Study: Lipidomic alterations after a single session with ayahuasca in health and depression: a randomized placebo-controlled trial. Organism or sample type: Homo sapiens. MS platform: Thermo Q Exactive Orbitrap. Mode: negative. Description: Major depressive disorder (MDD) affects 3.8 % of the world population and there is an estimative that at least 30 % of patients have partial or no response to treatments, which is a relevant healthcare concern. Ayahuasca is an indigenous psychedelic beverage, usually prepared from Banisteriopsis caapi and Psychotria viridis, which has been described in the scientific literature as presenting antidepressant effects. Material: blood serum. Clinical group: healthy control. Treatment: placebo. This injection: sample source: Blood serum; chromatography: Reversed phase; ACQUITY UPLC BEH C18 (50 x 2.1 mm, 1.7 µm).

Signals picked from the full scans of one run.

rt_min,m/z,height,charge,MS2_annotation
1.40,473.2179,1.6e6,1,
1.41,156.9907,4.7e6,1,
1.55,448.1741,1.5e6,1,
1.55,445.1995,9.9e5,1,
1.55,421.1551,7.6e5,1,
1.59,233.1033,1.4e6,1,
1.59,293.1247,5.4e5,-,
1.78,391.9082,5.1e5,-,
1.90,396.9306,6.4e5,-,
1.91,141.0169,9.7e7,1,
1.91,146.9659,2.2e7,1,
1.91,223.0199,5.5e6,1,
1.91,305.0231,4.6e6,1,
1.91,387.0261,1.8e6,1,
1.91,469.0290,4.6e5,-,
1.91,358.9456,4.4e5,1,
1.92,127.0013,2.7e6,1,
1.92,254.9611,2.2e6,-,
1.92,336.9640,6.3e5,1,
1.92,276.9429,4.3e5,-,
2.08,277.2173,9.5e5,-,
2.19,227.2016,3.7e6,1,C14H27O2-
2.23,327.2330,7.9e5,1,
2.41,281.2486,9.7e5,-,
2.46,253.2173,3.7e6,1,
2.64,434.8612,4.9e5,-,
2.66,303.2329,3.6e6,1,
2.71,370.8687,7.8e5,-,
2.76,205.1597,6.3e5,1,
2.83,310.9021,1.9e6,-,
2.96,279.2329,1.2e7,1,
2.96,361.2360,5.0e5,1,
2.97,375.2206,4.8e5,1,
3.11,209.9690,5.2e5,-,
3.16,301.1660,4.7e6,1,
3.16,361.1872,4.5e6,1,
3.19,355.9778,5.1e5,-,
3.22,169.9288,1.2e6,-,
3.41,219.0069,8.2e5,-,
3.41,217.0140,4.5e5,-,
3.43,254.9486,2.2e6,-,
3.43,255.9486,4.6e5,-,
3.44,201.0255,2.5e7,1,
3.44,236.9922,4.3e6,-,
3.44,374.9921,2.9e6,-,
3.44,283.0286,2.3e6,1,
3.44,359.0146,2.1e6,1,
3.44,235.9535,1.2e6,-,
3.44,238.9895,7.2e5,-,
3.44,237.9924,6.6e5,1,
3.44,270.9261,6.6e5,-,
3.44,218.9992,4.8e5,-,
3.45,286.9120,2.1e6,-,
3.45,208.9346,1.9e6,-,
3.45,220.9958,1.6e6,-,
3.45,187.0098,9.8e5,1,
3.45,456.9953,8.2e5,1,
3.46,216.9919,4.8e5,-,
3.49,203.0294,5.0e5,-,
3.50,210.9317,8.0e5,-,
3.51,288.9090,8.9e5,-,
3.55,313.9310,2.4e6,-,
3.73,391.9082,9.6e5,-,
3.74,364.8891,6.3e5,-,
3.82,361.2595,8.7e5,1,C19H37O6-
3.94,255.2330,2.8e7,1,
3.94,351.2209,1.1e6,1,
3.95,337.2361,1.0e6,1,
3.99,167.9317,3.6e6,-,
4.41,281.2487,3.1e7,1,
4.41,377.2365,1.3e6,1,
4.41,363.2518,1.1e6,1,
4.55,154.9474,4.3e6,-,
4.91,269.2488,1.2e6,1,
5.18,602.3464,8.1e5,1,
5.18,375.1848,7.2e5,1,
5.22,389.2910,4.6e6,1,
5.22,695.3121,3.4e6,1,
5.23,389.3090,2.0e6,-,
5.44,353.0138,8.4e5,1,
5.44,489.2478,8.0e5,1,
5.44,380.0326,5.3e5,1,
5.45,389.2910,1.2e8,1,
5.45,365.2463,1.3e7,1,
5.45,441.2629,9.8e6,1,
5.45,375.2753,2.4e6,1,
5.45,112.9856,1.4e6,-,
5.45,519.2788,8.6e5,1,
5.45,540.3213,6.3e5,1,
5.45,618.2986,4.4e5,1,
5.45,513.3025,4.3e5,1,
5.48,158.9754,5.4e5,-,
5.61,578.3464,2.0e6,1,
5.83,283.2643,2.6e7,1,
5.83,379.2522,1.2e6,1,
5.83,365.2671,1.1e6,1,
5.93,391.9082,4.9e5,-,
6.14,209.9690,4.4e5,-,
6.37,554.3463,7.8e5,1,
7.04,554.3462,5.8e6,1,
